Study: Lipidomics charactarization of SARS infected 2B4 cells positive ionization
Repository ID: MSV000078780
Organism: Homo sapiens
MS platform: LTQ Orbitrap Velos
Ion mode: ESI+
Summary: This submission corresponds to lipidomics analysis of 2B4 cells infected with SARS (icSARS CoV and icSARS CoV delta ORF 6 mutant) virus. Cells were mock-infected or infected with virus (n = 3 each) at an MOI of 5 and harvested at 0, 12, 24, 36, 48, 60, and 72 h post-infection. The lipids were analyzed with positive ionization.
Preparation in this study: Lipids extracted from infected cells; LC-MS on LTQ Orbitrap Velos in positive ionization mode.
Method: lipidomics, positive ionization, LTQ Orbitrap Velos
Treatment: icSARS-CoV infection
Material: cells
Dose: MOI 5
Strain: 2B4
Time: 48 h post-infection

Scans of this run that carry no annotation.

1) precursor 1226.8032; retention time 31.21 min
Masse 709.479, Int. 27
Masse 747.406, Int. 30
Masse 803.513, Int. 51
Masse 819.510, Int. 26
Masse 859.714, Int. 23
Masse 875.631, Int. 67
Masse 915.666, Int. 24
Masse 931.732, Int. 41
Masse 967.667, Int. 48
Masse 985.546, Int. 835
Masse 1023.624, Int. 92
Masse 1041.598, Int. 999
Masse 1061.822, Int. 25
Masse 1079.679, Int. 108
Masse 1097.645, Int. 515
Masse 1135.768, Int. 29
Masse 1153.838, Int. 114
Masse 1191.726, Int. 26

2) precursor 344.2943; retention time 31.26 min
Masse 175.200, Int. 35
Masse 231.269, Int. 19
Masse 243.093, Int. 21
Masse 269.304, Int. 22
Masse 270.251, Int. 51
Masse 283.283, Int. 24
Masse 287.063, Int. 50
Masse 288.222, Int. 234
Masse 289.108, Int. 21
Masse 298.317, Int. 130
Masse 299.156, Int. 21
Masse 325.294, Int. 105
Masse 326.205, Int. 247
Masse 327.169, Int. 327
Masse 328.066, Int. 37
Masse 329.246, Int. 306
Masse 330.286, Int. 149
Masse 344.291, Int. 999

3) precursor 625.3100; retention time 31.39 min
Masse 249.291, Int. 28
Masse 267.229, Int. 472
Masse 268.228, Int. 165
Masse 269.290, Int. 131
Masse 322.072, Int. 113
Masse 323.033, Int. 75
Masse 323.986, Int. 173
Masse 339.298, Int. 315
Masse 341.281, Int. 71
Masse 513.269, Int. 22
Masse 515.447, Int. 21
Masse 533.392, Int. 26
Masse 568.412, Int. 162
Masse 569.425, Int. 318
Masse 578.718, Int. 22
Masse 606.548, Int. 37
Masse 607.504, Int. 175
Masse 608.291, Int. 999

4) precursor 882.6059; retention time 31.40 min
Masse 121.024, Int. 55
Masse 167.921, Int. 48
Masse 184.073, Int. 999
Masse 224.037, Int. 52
Masse 250.165, Int. 57
Masse 283.018, Int. 312
Masse 301.062, Int. 53
Masse 531.519, Int. 60
Masse 547.297, Int. 53
Masse 682.019, Int. 57
Masse 728.855, Int. 61
Masse 795.487, Int. 100
Masse 882.597, Int. 272

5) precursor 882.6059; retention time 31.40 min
Masse 283.024, Int. 168
Masse 287.048, Int. 100
Masse 600.635, Int. 96
Masse 621.606, Int. 205
Masse 622.610, Int. 999
Masse 623.581, Int. 99
Masse 625.637, Int. 85
Masse 683.660, Int. 74
Masse 697.516, Int. 102
Masse 723.673, Int. 80
Masse 779.672, Int. 89
Masse 795.624, Int. 455
Masse 823.670, Int. 73
Masse 836.841, Int. 100
Masse 846.836, Int. 71
Masse 847.647, Int. 114
Masse 864.548, Int. 582
Masse 865.539, Int. 245

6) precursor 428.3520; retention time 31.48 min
Masse 243.070, Int. 198
Masse 270.229, Int. 38
Masse 288.236, Int. 306
Masse 299.039, Int. 999
Masse 309.269, Int. 56
Masse 311.269, Int. 55
Masse 316.275, Int. 39
Masse 318.932, Int. 33
Masse 341.047, Int. 53
Masse 352.932, Int. 36
Masse 354.386, Int. 327
Masse 355.183, Int. 861
Masse 372.242, Int. 27
Masse 409.297, Int. 29
Masse 410.414, Int. 201
Masse 411.271, Int. 184

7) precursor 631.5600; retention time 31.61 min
Masse 189.092, Int. 29
Masse 265.196, Int. 67
Masse 267.216, Int. 69
Masse 273.219, Int. 87
Masse 291.236, Int. 96
Masse 293.246, Int. 97
Masse 341.273, Int. 999
Masse 342.285, Int. 193
Masse 343.293, Int. 83
Masse 345.261, Int. 54
Masse 346.270, Int. 64
Masse 347.267, Int. 149
Masse 349.295, Int. 40
Masse 395.342, Int. 27
Masse 557.583, Int. 71
Masse 575.381, Int. 114
Masse 612.700, Int. 29
Masse 613.561, Int. 107

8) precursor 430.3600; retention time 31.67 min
Masse 244.109, Int. 53
Masse 245.096, Int. 38
Masse 289.317, Int. 30
Masse 298.157, Int. 45
Masse 299.349, Int. 95
Masse 300.186, Int. 246
Masse 301.123, Int. 258
Masse 311.276, Int. 999
Masse 312.265, Int. 41
Masse 320.975, Int. 38
Masse 341.077, Int. 35
Masse 341.984, Int. 82
Masse 356.394, Int. 320
Masse 357.230, Int. 459
Masse 374.386, Int. 41
Masse 412.464, Int. 255
Masse 413.275, Int. 190
Masse 430.361, Int. 47

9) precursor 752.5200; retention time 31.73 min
Masse 183.991, Int. 999
Masse 184.959, Int. 30
Masse 361.282, Int. 25
Masse 392.273, Int. 92
Masse 479.317, Int. 24
Masse 480.276, Int. 21
Masse 496.330, Int. 57
Masse 497.343, Int. 133
Masse 498.341, Int. 106
Masse 611.562, Int. 47
Masse 734.428, Int. 107
Masse 735.477, Int. 32

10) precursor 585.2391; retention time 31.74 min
Masse 298.312, Int. 38
Masse 323.180, Int. 21
Masse 340.006, Int. 31
Masse 403.202, Int. 48
Masse 417.159, Int. 132
Masse 417.217, Int. 56
Masse 473.225, Int. 999
Masse 529.335, Int. 202

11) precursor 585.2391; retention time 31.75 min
Masse 211.157, Int. 32
Masse 340.153, Int. 28
Masse 473.245, Int. 110
Masse 529.310, Int. 999
Masse 530.044, Int. 30
Masse 566.533, Int. 25
Masse 567.995, Int. 170

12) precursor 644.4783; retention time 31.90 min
Masse 132.066, Int. 165
Masse 285.228, Int. 115
Masse 341.291, Int. 246
Masse 359.254, Int. 252
Masse 371.237, Int. 233
Masse 439.437, Int. 100
Masse 483.449, Int. 148
Masse 503.470, Int. 94
Masse 557.425, Int. 111
Masse 587.508, Int. 106
Masse 588.365, Int. 187
Masse 589.484, Int. 101
Masse 608.579, Int. 173
Masse 609.454, Int. 400
Masse 614.615, Int. 147
Masse 625.643, Int. 260
Masse 626.544, Int. 942
Masse 627.489, Int. 999

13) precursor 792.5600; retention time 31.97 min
Masse 184.006, Int. 40
Masse 605.608, Int. 130
Masse 606.618, Int. 192
Masse 607.579, Int. 999
Masse 608.268, Int. 36
Masse 651.570, Int. 29

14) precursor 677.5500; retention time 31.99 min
Masse 184.057, Int. 999
Masse 185.072, Int. 319
Masse 186.048, Int. 101
Masse 603.531, Int. 22
Masse 621.458, Int. 54
Masse 659.666, Int. 222

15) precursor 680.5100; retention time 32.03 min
Masse 184.031, Int. 999
Masse 185.010, Int. 315
Masse 186.036, Int. 111
Masse 624.425, Int. 59

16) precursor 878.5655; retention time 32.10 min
Masse 183.997, Int. 999
Masse 536.593, Int. 109
Masse 550.432, Int. 52
Masse 554.629, Int. 24
Masse 568.429, Int. 54
Masse 576.783, Int. 22
Masse 577.535, Int. 98
Masse 578.553, Int. 146
Masse 579.554, Int. 133
Masse 604.658, Int. 88
Masse 605.590, Int. 102
Masse 693.668, Int. 27
Masse 860.605, Int. 412
Masse 861.721, Int. 51

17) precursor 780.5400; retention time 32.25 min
Masse 184.020, Int. 999
Masse 184.999, Int. 227
Masse 186.021, Int. 89
Masse 509.500, Int. 28
Masse 529.418, Int. 35
Masse 530.477, Int. 22
Masse 547.424, Int. 145
Masse 548.442, Int. 106
Masse 593.508, Int. 43
Masse 622.615, Int. 30
Masse 639.524, Int. 74
Masse 721.561, Int. 22
Masse 762.588, Int. 93
Masse 763.664, Int. 27

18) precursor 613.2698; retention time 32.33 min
Masse 239.176, Int. 474
Masse 327.274, Int. 36
Masse 339.971, Int. 182
Masse 556.263, Int. 21
Masse 557.352, Int. 44
Masse 594.838, Int. 30
Masse 596.173, Int. 999

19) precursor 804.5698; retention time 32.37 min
Masse 183.993, Int. 217
Masse 605.571, Int. 999
Masse 606.336, Int. 36
Masse 619.578, Int. 139
Masse 786.625, Int. 46

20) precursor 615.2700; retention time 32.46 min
Masse 239.184, Int. 322
Masse 240.159, Int. 96
Masse 241.196, Int. 103
Masse 340.024, Int. 54
Masse 341.131, Int. 65
Masse 342.004, Int. 108
Masse 597.221, Int. 120
Masse 598.229, Int. 999

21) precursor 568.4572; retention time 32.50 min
Masse 297.130, Int. 55
Masse 298.272, Int. 999
Masse 299.192, Int. 22
Masse 316.321, Int. 25
Masse 511.307, Int. 27
Masse 512.296, Int. 183
Masse 550.454, Int. 52

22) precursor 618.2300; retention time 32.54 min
Masse 240.234, Int. 109
Masse 259.209, Int. 104
Masse 273.285, Int. 90
Masse 277.139, Int. 116
Masse 279.261, Int. 112
Masse 280.161, Int. 239
Masse 283.287, Int. 87
Masse 339.229, Int. 144
Masse 341.292, Int. 999
Masse 342.267, Int. 258
Masse 561.423, Int. 266
Masse 562.395, Int. 891
Masse 582.590, Int. 166
Masse 583.492, Int. 111
Masse 599.585, Int. 545
Masse 600.521, Int. 770
Masse 601.343, Int. 556
Masse 609.138, Int. 130

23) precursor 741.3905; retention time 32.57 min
Masse 184.048, Int. 271
Masse 265.313, Int. 54
Masse 266.277, Int. 48
Masse 304.272, Int. 64
Masse 365.367, Int. 83
Masse 378.322, Int. 48
Masse 421.323, Int. 55
Masse 600.596, Int. 152
Masse 604.600, Int. 101
Masse 605.696, Int. 138
Masse 617.522, Int. 270
Masse 643.359, Int. 58
Masse 678.331, Int. 46
Masse 682.590, Int. 123
Masse 706.442, Int. 60
Masse 722.687, Int. 128
Masse 723.704, Int. 393
Masse 724.420, Int. 999

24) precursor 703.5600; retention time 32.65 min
Masse 184.029, Int. 999
Masse 185.102, Int. 256
Masse 186.046, Int. 105
Masse 685.640, Int. 165

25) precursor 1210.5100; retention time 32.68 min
Masse 349.976, Int. 290
Masse 520.677, Int. 475
Masse 536.633, Int. 485
Masse 537.591, Int. 283
Masse 664.715, Int. 265
Masse 690.647, Int. 385
Masse 698.717, Int. 886
Masse 713.655, Int. 271
Masse 969.774, Int. 413
Masse 1006.864, Int. 282
Masse 1023.696, Int. 271
Masse 1031.859, Int. 311
Masse 1091.496, Int. 246
Masse 1118.699, Int. 254
Masse 1148.065, Int. 248
Masse 1175.848, Int. 356
Masse 1192.075, Int. 369
Masse 1193.025, Int. 999

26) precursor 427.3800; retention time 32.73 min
Masse 111.022, Int. 21
Masse 128.989, Int. 73
Masse 185.078, Int. 539
Masse 203.089, Int. 191
Masse 269.164, Int. 529
Masse 287.188, Int. 74
Masse 297.154, Int. 284
Masse 315.211, Int. 999
Masse 371.242, Int. 23
Masse 409.337, Int. 27

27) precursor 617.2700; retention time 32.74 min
Masse 239.173, Int. 141
Masse 240.199, Int. 172
Masse 241.208, Int. 258
Masse 341.324, Int. 183
Masse 342.157, Int. 95
Masse 343.032, Int. 63
Masse 344.069, Int. 35
Masse 543.568, Int. 28
Masse 557.511, Int. 21
Masse 561.437, Int. 31
Masse 573.464, Int. 22
Masse 598.625, Int. 54
Masse 599.656, Int. 218
Masse 600.287, Int. 999

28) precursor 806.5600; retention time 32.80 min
Masse 184.015, Int. 999
Masse 185.010, Int. 188
Masse 186.011, Int. 50
Masse 605.579, Int. 32
Masse 606.597, Int. 63
Masse 607.599, Int. 251
Masse 621.582, Int. 58
Masse 788.667, Int. 95

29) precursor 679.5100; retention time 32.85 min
Masse 184.053, Int. 999
Masse 185.048, Int. 146
Masse 567.356, Int. 145
Masse 607.425, Int. 21
Masse 623.428, Int. 879
Masse 661.486, Int. 35

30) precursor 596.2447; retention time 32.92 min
Masse 137.159, Int. 25
Masse 221.178, Int. 39
Masse 227.222, Int. 228
Masse 239.199, Int. 999
Masse 270.279, Int. 27
Masse 311.301, Int. 122
Masse 312.233, Int. 49
Masse 339.996, Int. 635
Masse 341.178, Int. 25
Masse 342.068, Int. 22
Masse 410.373, Int. 21
Masse 453.413, Int. 31
Masse 539.356, Int. 72
Masse 540.329, Int. 122
Masse 577.579, Int. 94
Masse 578.445, Int. 171
Masse 579.491, Int. 124

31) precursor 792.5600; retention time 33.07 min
Masse 184.028, Int. 133
Masse 605.605, Int. 131
Masse 606.619, Int. 190
Masse 607.587, Int. 999
Masse 608.231, Int. 36
Masse 774.629, Int. 23

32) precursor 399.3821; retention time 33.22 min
Masse 119.085, Int. 114
Masse 167.179, Int. 38
Masse 183.047, Int. 34
Masse 199.072, Int. 53
Masse 249.032, Int. 98
Masse 263.173, Int. 37
Masse 264.789, Int. 40
Masse 343.072, Int. 999

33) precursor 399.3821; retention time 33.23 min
Masse 97.136, Int. 99
Masse 111.080, Int. 165
Masse 119.120, Int. 54
Masse 125.153, Int. 123
Masse 153.182, Int. 59
Masse 199.071, Int. 118
Masse 227.241, Int. 54
Masse 233.209, Int. 56
Masse 255.171, Int. 183
Masse 273.311, Int. 69
Masse 287.259, Int. 62
Masse 299.166, Int. 777
Masse 307.290, Int. 154
Masse 325.289, Int. 121
Masse 343.125, Int. 647
Masse 353.409, Int. 106
Masse 363.388, Int. 59
Masse 381.353, Int. 999

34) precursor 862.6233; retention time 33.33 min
Masse 120.966, Int. 62
Masse 146.982, Int. 258
Masse 184.073, Int. 999
Masse 207.998, Int. 366
Masse 236.029, Int. 204
Masse 262.096, Int. 35
Masse 264.267, Int. 84
Masse 265.275, Int. 59
Masse 497.868, Int. 33
Masse 521.458, Int. 141
Masse 543.436, Int. 274
Masse 552.077, Int. 31
Masse 599.532, Int. 34
Masse 655.571, Int. 66
Masse 667.433, Int. 132
Masse 677.547, Int. 87
Masse 726.499, Int. 37
Masse 843.455, Int. 33

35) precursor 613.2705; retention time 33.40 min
Masse 239.181, Int. 527
Masse 339.996, Int. 198
Masse 595.060, Int. 40
Masse 596.233, Int. 999

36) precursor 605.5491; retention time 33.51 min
Masse 135.036, Int. 40
Masse 137.075, Int. 31
Masse 149.037, Int. 39
Masse 151.095, Int. 37
Masse 165.168, Int. 23
Masse 247.180, Int. 117
Masse 249.187, Int. 46
Masse 265.177, Int. 572
Masse 266.179, Int. 29
Masse 267.212, Int. 209
Masse 321.245, Int. 110
Masse 323.261, Int. 21
Masse 341.296, Int. 62
Masse 493.261, Int. 37
Masse 531.520, Int. 97
Masse 549.314, Int. 999
Masse 550.305, Int. 72
Masse 605.558, Int. 665

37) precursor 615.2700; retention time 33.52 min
Masse 239.210, Int. 305
Masse 240.224, Int. 92
Masse 241.185, Int. 89
Masse 340.033, Int. 26
Masse 341.191, Int. 95
Masse 342.041, Int. 144
Masse 558.590, Int. 22
Masse 559.481, Int. 28
Masse 571.393, Int. 21
Masse 597.299, Int. 138
Masse 598.250, Int. 999

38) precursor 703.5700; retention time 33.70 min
Masse 184.052, Int. 999
Masse 185.062, Int. 217
Masse 186.106, Int. 87
Masse 685.634, Int. 196

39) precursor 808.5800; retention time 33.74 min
Masse 184.033, Int. 999
Masse 185.047, Int. 30
Masse 482.401, Int. 213
Masse 535.515, Int. 40
Masse 537.519, Int. 115
Masse 549.539, Int. 41
Masse 621.473, Int. 76
Masse 623.584, Int. 61
Masse 648.492, Int. 29
Masse 649.503, Int. 143
Masse 650.511, Int. 213
Masse 666.505, Int. 48
Masse 667.600, Int. 60
Masse 677.536, Int. 25
Masse 678.546, Int. 84
Masse 749.651, Int. 56
Masse 790.626, Int. 788
Masse 791.680, Int. 49

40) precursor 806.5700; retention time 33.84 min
Masse 184.003, Int. 999
Masse 184.987, Int. 74
Masse 535.512, Int. 30
Masse 605.547, Int. 57
Masse 606.583, Int. 92
Masse 607.581, Int. 388
Masse 620.593, Int. 24
Masse 621.666, Int. 108
Masse 665.573, Int. 102
Masse 747.610, Int. 25
Masse 788.483, Int. 92

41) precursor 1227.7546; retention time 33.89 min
Masse 520.617, Int. 362
Masse 749.398, Int. 134
Masse 752.500, Int. 192
Masse 753.569, Int. 218
Masse 844.696, Int. 980
Masse 862.539, Int. 502
Masse 900.778, Int. 294
Masse 986.549, Int. 340
Masse 1006.760, Int. 414
Masse 1008.421, Int. 126
Masse 1024.688, Int. 418
Masse 1041.643, Int. 157
Masse 1042.665, Int. 260
Masse 1065.774, Int. 171
Masse 1098.734, Int. 286
Masse 1154.877, Int. 138
Masse 1164.923, Int. 198
Masse 1209.913, Int. 999

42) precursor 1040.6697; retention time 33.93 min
Masse 518.567, Int. 40
Masse 536.520, Int. 153
Masse 554.582, Int. 24
Masse 698.711, Int. 29
Masse 752.654, Int. 20
Masse 860.765, Int. 145
Masse 878.729, Int. 40
Masse 1005.439, Int. 20
Masse 1022.721, Int. 999

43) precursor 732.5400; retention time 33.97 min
Masse 184.054, Int. 999
Masse 185.060, Int. 278
Masse 186.052, Int. 103

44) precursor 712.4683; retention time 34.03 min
Masse 184.030, Int. 532
Masse 255.281, Int. 41
Masse 467.448, Int. 21
Masse 571.496, Int. 999
Masse 653.513, Int. 107
Masse 656.442, Int. 66
Masse 694.622, Int. 47
Masse 695.426, Int. 78

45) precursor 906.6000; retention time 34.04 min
Masse 510.596, Int. 100
Masse 568.398, Int. 107
Masse 575.593, Int. 137
Masse 594.522, Int. 126
Masse 604.644, Int. 103
Masse 606.893, Int. 258
Masse 607.774, Int. 381
Masse 624.641, Int. 169
Masse 645.670, Int. 142
Masse 646.555, Int. 999
Masse 819.527, Int. 257
Masse 836.870, Int. 100
Masse 849.492, Int. 101
Masse 863.713, Int. 106
Masse 888.782, Int. 854
Masse 889.777, Int. 376
Masse 895.637, Int. 261
Masse 897.331, Int. 129

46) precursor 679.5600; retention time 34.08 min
Masse 184.047, Int. 999
Masse 185.025, Int. 257
Masse 186.032, Int. 95
Masse 567.365, Int. 75
Masse 595.432, Int. 266
Masse 605.442, Int. 73
Masse 607.519, Int. 56
Masse 623.421, Int. 558
Masse 624.055, Int. 25
Masse 661.488, Int. 830

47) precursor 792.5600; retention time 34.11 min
Masse 184.033, Int. 133
Masse 605.633, Int. 128
Masse 606.651, Int. 181
Masse 607.614, Int. 999
Masse 608.215, Int. 40
Masse 651.606, Int. 38
Masse 774.663, Int. 36

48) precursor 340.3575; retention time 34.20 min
Masse 95.133, Int. 143
Masse 97.124, Int. 103
Masse 121.061, Int. 170
Masse 135.064, Int. 186
Masse 149.108, Int. 156
Masse 151.151, Int. 92
Masse 177.135, Int. 121
Masse 247.219, Int. 347
Masse 248.226, Int. 124
Masse 265.212, Int. 648
Masse 266.204, Int. 222
Masse 283.210, Int. 106
Masse 284.183, Int. 253
Masse 304.304, Int. 403
Masse 305.287, Int. 140
Masse 321.355, Int. 94
Masse 322.311, Int. 999
Masse 323.277, Int. 408

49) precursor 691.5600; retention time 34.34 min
Masse 184.044, Int. 999
Masse 185.038, Int. 368
Masse 186.026, Int. 152
Masse 550.550, Int. 30
Masse 635.434, Int. 29
Masse 673.612, Int. 214

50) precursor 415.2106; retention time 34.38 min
Masse 91.063, Int. 34
Masse 119.026, Int. 999
Masse 126.984, Int. 67
Masse 133.027, Int. 53
Masse 247.161, Int. 26
Masse 277.074, Int. 66
Masse 279.078, Int. 31
Masse 295.095, Int. 257
Masse 356.354, Int. 20
Masse 396.392, Int. 55
Masse 397.339, Int. 124

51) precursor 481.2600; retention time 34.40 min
Masse 287.117, Int. 52
Masse 368.203, Int. 59
Masse 369.270, Int. 93
Masse 423.296, Int. 29
Masse 424.306, Int. 198
Masse 425.267, Int. 408
Masse 445.317, Int. 999
Masse 462.553, Int. 21
Masse 463.380, Int. 71

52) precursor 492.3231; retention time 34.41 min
Masse 236.186, Int. 26
Masse 253.274, Int. 21
Masse 282.307, Int. 25
Masse 288.310, Int. 99
Masse 380.289, Int. 20
Masse 419.379, Int. 39
Masse 422.279, Int. 35
Masse 435.358, Int. 156
Masse 436.306, Int. 410
Masse 437.221, Int. 34
Masse 456.226, Int. 37
Masse 464.531, Int. 22
Masse 473.567, Int. 64
Masse 474.462, Int. 643
Masse 475.333, Int. 999
Masse 483.361, Int. 29

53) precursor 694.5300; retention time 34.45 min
Masse 184.011, Int. 999
Masse 185.012, Int. 357
Masse 186.040, Int. 133
Masse 309.313, Int. 23
Masse 336.216, Int. 126
Masse 337.290, Int. 55
Masse 359.312, Int. 55
Masse 570.460, Int. 60
Masse 638.442, Int. 79
Masse 676.587, Int. 79

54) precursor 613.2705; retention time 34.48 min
Masse 221.167, Int. 22
Masse 239.184, Int. 555
Masse 327.278, Int. 50
Masse 340.007, Int. 212
Masse 557.337, Int. 77
Masse 595.544, Int. 154
Masse 596.257, Int. 999

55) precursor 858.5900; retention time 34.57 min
Masse 184.016, Int. 999
Masse 184.980, Int. 207
Masse 186.045, Int. 30
Masse 282.982, Int. 49
Masse 571.429, Int. 26
Masse 651.660, Int. 30
Masse 673.585, Int. 127
Masse 692.372, Int. 22
Masse 771.521, Int. 54
Masse 840.660, Int. 68
Masse 841.618, Int. 40

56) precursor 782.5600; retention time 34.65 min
Masse 184.039, Int. 999
Masse 185.034, Int. 210
Masse 186.001, Int. 63
Masse 641.646, Int. 117
Masse 723.625, Int. 86
Masse 764.698, Int. 42

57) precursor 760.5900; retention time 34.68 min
Masse 184.013, Int. 999
Masse 185.021, Int. 42
Masse 186.018, Int. 22
Masse 496.396, Int. 22
Masse 506.483, Int. 39
Masse 522.365, Int. 32
Masse 575.523, Int. 73
Masse 606.598, Int. 164
Masse 619.526, Int. 146
Masse 717.494, Int. 100
Masse 742.572, Int. 56
Masse 743.564, Int. 24

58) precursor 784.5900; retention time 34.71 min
Masse 184.036, Int. 999
Masse 185.019, Int. 34
Masse 186.040, Int. 20
Masse 464.391, Int. 48
Masse 482.359, Int. 61
Masse 599.575, Int. 64
Masse 643.575, Int. 311
Masse 697.568, Int. 22
Masse 723.531, Int. 82
Masse 725.516, Int. 95
Masse 741.500, Int. 43
Masse 766.608, Int. 218
Masse 767.518, Int. 22

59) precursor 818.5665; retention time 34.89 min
Masse 184.049, Int. 721
Masse 185.026, Int. 21
Masse 522.385, Int. 63
Masse 523.397, Int. 99
Masse 524.391, Int. 22
Masse 619.614, Int. 27
Masse 632.826, Int. 24
Masse 633.645, Int. 999
Masse 634.512, Int. 20
Masse 635.518, Int. 22
Masse 759.524, Int. 112
Masse 800.693, Int. 43

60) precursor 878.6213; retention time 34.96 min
Masse 184.044, Int. 37
Masse 518.613, Int. 25
Masse 536.529, Int. 289
Masse 551.638, Int. 25
Masse 554.556, Int. 35
Masse 577.601, Int. 370
Masse 578.677, Int. 89
Masse 579.572, Int. 329
Masse 604.551, Int. 42
Masse 605.612, Int. 289
Masse 693.603, Int. 43
Masse 695.552, Int. 88
Masse 698.743, Int. 44
Masse 742.538, Int. 37
Masse 819.557, Int. 539
Masse 820.608, Int. 26
Masse 860.640, Int. 999
Masse 861.741, Int. 119
